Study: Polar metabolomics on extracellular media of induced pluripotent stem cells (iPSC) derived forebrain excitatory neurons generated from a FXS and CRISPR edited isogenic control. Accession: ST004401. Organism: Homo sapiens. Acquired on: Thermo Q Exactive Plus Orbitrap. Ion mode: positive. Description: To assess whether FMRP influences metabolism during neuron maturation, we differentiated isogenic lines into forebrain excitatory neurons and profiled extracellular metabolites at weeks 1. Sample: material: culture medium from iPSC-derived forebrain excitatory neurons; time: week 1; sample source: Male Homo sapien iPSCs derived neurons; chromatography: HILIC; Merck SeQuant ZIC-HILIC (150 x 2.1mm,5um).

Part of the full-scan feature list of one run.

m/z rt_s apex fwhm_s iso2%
169.058 500 4.0e6 14 -
111.056 500 3.9e6 27 -
131.118 500 2.4e6 37 -
159.149 500 1.5e6 17 -
151.048 500 8.3e5 14 -
191.040 500 7.0e5 13 -
147.076 504 8.6e7 14 1
130.050 504 8.3e7 14 1
84.045 504 2.0e7 10 -
148.080 504 4.9e6 14 -
131.053 504 4.5e6 14 -
101.071 504 2.0e6 11 -
148.074 504 6.8e5 14 -
171.076 506 2.0e6 16 -
731.164 507 6.0e5 27 -
268.103 509 7.3e5 16 -
133.061 510 1.1e6 14 -
365.105 511 2.0e7 20 -
74.097 513 4.7e6 19 -
381.079 513 9.2e5 22 -
113.108 513 7.9e5 46 -
129.066 514 1.1e6 26 -
126.055 514 7.5e5 30 -
116.071 516 3.9e6 9 -
360.150 516 9.4e5 14 -
88.076 517 2.9e6 25 -
72.081 517 1.3e6 12 -
104.071 520 7.9e5 19 -
113.108 520 7.0e5 7 -
111.056 522 3.1e6 16 -
576.193 523 2.3e6 29 5
116.071 524 3.7e6 20 -
72.081 524 1.3e6 25 -
112.087 526 8.8e5 45 -
130.159 526 8.6e5 27 -
95.061 527 1.3e6 14 -
106.050 529 7.6e6 16 -
111.075 529 1.2e6 14 -
88.040 529 9.4e5 16 -
83.061 530 1.9e6 25 -
150.014 530 6.7e5 20 -
250.051 532 1.6e6 26 9
112.087 533 8.5e5 20 -
113.108 533 8.2e5 10 -
118.061 536 8.7e5 16 -
95.061 538 1.1e6 15 -
74.097 543 5.0e6 22 -
184.073 543 2.1e6 19 -
116.071 548 2.9e6 10 -
111.056 548 1.9e6 13 -
72.081 548 1.3e6 12 -
123.041 548 1.1e6 72 -
113.108 548 8.2e5 9 -
74.097 549 5.2e6 19 -
90.092 549 7.0e5 61 -
123.041 555 1.1e6 6 -
130.159 556 8.0e5 12 -
123.041 561 1.1e6 29 -
116.071 562 2.9e6 15 -
130.159 562 8.0e5 10 -
241.031 571 7.2e5 15 10
132.102 574 1.7e6 7 -
214.082 575 1.7e6 17 -
116.071 577 3.0e6 12 -
309.165 580 7.7e5 13 -
104.107 581 7.5e5 44 -
104.071 583 6.4e5 29 -
111.056 584 2.6e6 44 -
132.102 584 2.0e6 20 -
111.075 584 5.4e5 57 -
116.071 585 3.8e6 95 -
88.076 588 3.1e6 38 -
239.014 588 1.1e6 32 -
104.107 590 4.8e6 6 -
130.159 593 8.5e5 33 -
104.107 594 1.6e7 4 -
123.041 594 8.8e5 9 -
114.092 597 6.8e5 49 -
132.102 600 1.7e6 7 -
111.056 603 1.2e6 13 -
88.076 604 3.0e6 23 -
105.111 606 5.5e6 13 -
86.097 607 1.3e6 19 -
104.107 609 1.1e8 19 -
123.040 610 1.2e6 42 -
105.111 612 6.2e6 19 -
144.048 612 1.5e6 9 -
104.104 612 8.3e5 16 -
337.171 613 3.0e6 13 2
131.118 613 9.7e5 267 -
104.111 613 8.6e5 9 -
130.159 613 8.0e5 16 -
136.062 613 7.1e5 12 -
90.092 613 6.2e5 12 -
111.056 614 6.4e5 9 -
265.112 623 1.4e7 32 1
144.048 623 2.3e6 26 5
110.072 623 2.2e6 7 -
122.071 626 5.2e6 32 -
90.092 626 5.5e5 7 -
136.062 628 7.5e5 10 -
111.056 628 6.6e5 31 -
267.107 628 5.9e5 32 -
74.097 629 7.0e6 16 -
132.102 629 1.8e6 10 -
86.097 629 1.3e6 141 -
110.072 630 1.9e6 6 -
72.081 630 1.1e6 185 -
74.097 639 7.6e6 10 -
88.076 639 3.0e6 6 -
140.082 639 9.2e5 38 -
90.092 639 6.5e5 26 -
111.092 641 5.5e5 13 -
105.111 642 5.5e5 15 -
110.072 646 1.7e6 23 -
203.150 646 5.4e5 17 -
74.097 648 7.4e6 12 -
123.040 648 1.1e6 13 -
123.041 654 9.8e5 15 -
132.102 655 1.6e6 16 -
90.092 661 5.8e5 12 -
111.092 661 5.5e5 18 -
136.062 663 7.6e5 28 -
132.102 668 1.6e6 16 -
90.092 677 6.9e5 13 -
74.097 679 9.2e6 31 -
88.076 679 3.3e6 48 -
110.072 679 1.1e6 25 -
123.041 680 1.1e6 23 -
132.102 681 1.4e6 13 -
136.062 684 6.9e5 7 -
74.097 692 8.8e6 10 -
90.092 692 6.4e5 19 -
111.092 692 6.1e5 31 -
132.102 695 1.5e6 23 -
74.097 698 9.1e6 15 -
123.041 698 1.2e6 19 -
136.062 698 6.7e5 6 -
133.097 699 1.0e6 10 -
74.097 700 8.3e6 7 -
90.092 705 6.8e5 15 -
130.159 711 9.5e5 77 -
111.092 711 7.0e5 13 -
123.041 712 1.2e6 13 -
136.062 712 7.1e5 22 -
90.092 713 6.2e5 7 -
132.102 715 1.2e6 9 -
74.097 724 1.0e7 25 -
111.092 724 7.1e5 12 -
132.102 725 1.3e6 13 -
90.092 729 6.5e5 29 -
74.097 731 1.1e7 15 -
111.092 731 6.9e5 23 -
123.041 732 1.2e6 16 -
104.107 737 1.0e6 33 -
123.041 740 1.2e6 7 -
132.102 741 1.3e6 13 -
123.041 745 1.1e6 10 -
74.097 747 1.1e7 9 -
130.086 748 1.1e6 6 -
132.102 750 1.3e6 12 -
75.100 753 5.8e5 110 -
123.041 754 1.1e6 17 -
130.159 754 1.0e6 23 -
90.092 754 7.0e5 20 -
137.071 757 9.8e5 9 -
462.248 757 8.0e5 17 -
251.160 758 8.5e6 20 1
88.076 758 3.3e6 12 -
132.102 758 1.2e6 12 -
233.150 758 8.2e5 20 -
111.092 758 7.9e5 12 -
74.097 760 1.1e7 7 -
131.090 763 8.7e5 17 -
191.103 763 7.0e5 19 -
136.062 763 6.3e5 12 -
147.113 764 1.7e7 17 1
130.086 764 1.2e7 19 -
84.081 764 5.8e6 6 -
148.116 764 1.2e6 17 -
191.077 764 7.1e5 23 -
137.071 766 1.7e6 9 -
358.200 766 1.4e6 19 4
234.077 766 1.0e6 27 -
129.102 766 7.8e5 14 -
84.081 767 5.5e6 12 -
132.102 770 1.4e6 19 -
130.159 770 1.0e6 30 -
129.103 770 7.1e5 7 -
137.071 771 1.8e6 10 -
123.041 773 1.0e6 7 -
74.097 774 1.2e7 14 -
104.107 776 6.8e5 20 -
74.097 779 1.2e7 9 -
123.041 782 1.1e6 10 -
116.071 784 4.2e6 136 -
111.092 784 7.1e5 27 -
239.106 784 7.0e5 6 -
74.097 790 1.2e7 9 -
132.102 792 1.3e6 10 -
90.092 792 7.0e5 39 -
74.097 793 1.3e7 14 -
158.092 793 6.6e5 26 -
175.119 795 5.1e7 25 -
181.139 795 1.5e6 25 -
386.206 797 1.6e6 25 2
197.101 797 8.1e5 26 -
176.116 797 8.1e5 25 -
219.109 797 6.0e5 22 -
123.041 799 1.1e6 12 -
130.098 799 6.9e5 27 -
88.076 802 3.6e6 35 -
111.092 805 7.5e5 33 -
90.092 805 7.2e5 6 -
74.097 806 1.4e7 25 -
144.982 806 2.1e6 106 47
113.108 806 1.2e6 51 -
131.086 812 5.4e5 64 -
123.041 816 1.2e6 17 -
112.087 816 8.2e5 26 -
132.102 819 1.3e6 22 -
123.041 826 1.1e6 12 -
123.041 832 1.2e6 29 -
111.092 832 9.2e5 17 -
136.062 832 5.8e5 12 -
74.097 837 1.4e7 16 -
90.092 837 6.9e5 17 -
144.982 842 1.3e6 33 -
132.102 847 1.1e6 17 -
111.092 848 8.4e5 6 -
112.087 848 5.6e5 15 -
111.092 853 8.5e5 23 -
90.092 853 7.3e5 19 -
136.062 853 6.6e5 22 -
90.092 860 7.0e5 10 -
86.097 861 8.0e5 6 -
123.041 864 1.1e6 20 -
136.062 864 6.0e5 19 -
74.097 870 1.5e7 15 -
90.092 870 7.6e5 7 -
132.102 876 9.7e5 26 -
123.055 879 6.0e5 343 -
123.055 883 6.0e5 17 -
123.041 884 1.1e6 9 -
111.092 887 7.5e5 22 -
74.097 889 1.6e7 22 -
86.097 889 8.0e5 121 -
90.092 889 7.2e5 22 -
136.062 889 6.3e5 13 -
123.041 895 1.1e6 39 -
132.102 899 9.6e5 13 -
74.097 900 1.4e7 12 -
136.062 903 6.0e5 12 -
88.076 914 3.4e6 12 -
132.102 914 8.7e5 12 -
90.092 914 7.4e5 9 -
131.086 916 5.9e5 119 -
136.062 921 6.5e5 13 -
88.076 925 3.9e6 28 -
90.092 925 7.2e5 17 -
111.092 925 7.1e5 25 -
74.097 927 1.6e7 7 -
132.102 927 8.9e5 7 -
132.102 931 8.1e5 13 -
123.041 932 1.0e6 7 -
136.062 935 5.8e5 10 -
74.097 938 1.4e7 6 -
136.062 938 6.3e5 7 -
74.097 941 1.4e7 10 -
90.092 944 7.0e5 7 -
74.097 945 1.5e7 13 -
111.092 948 6.5e5 20 -
123.041 950 1.2e6 20 -
132.102 954 8.3e5 16 -
136.062 954 6.3e5 25 -
123.041 963 1.0e6 13 -
111.092 967 6.6e5 36 -
132.102 970 7.8e5 15 -
74.097 972 1.5e7 6 -
90.092 972 7.6e5 35 -
123.041 980 1.0e6 9 -
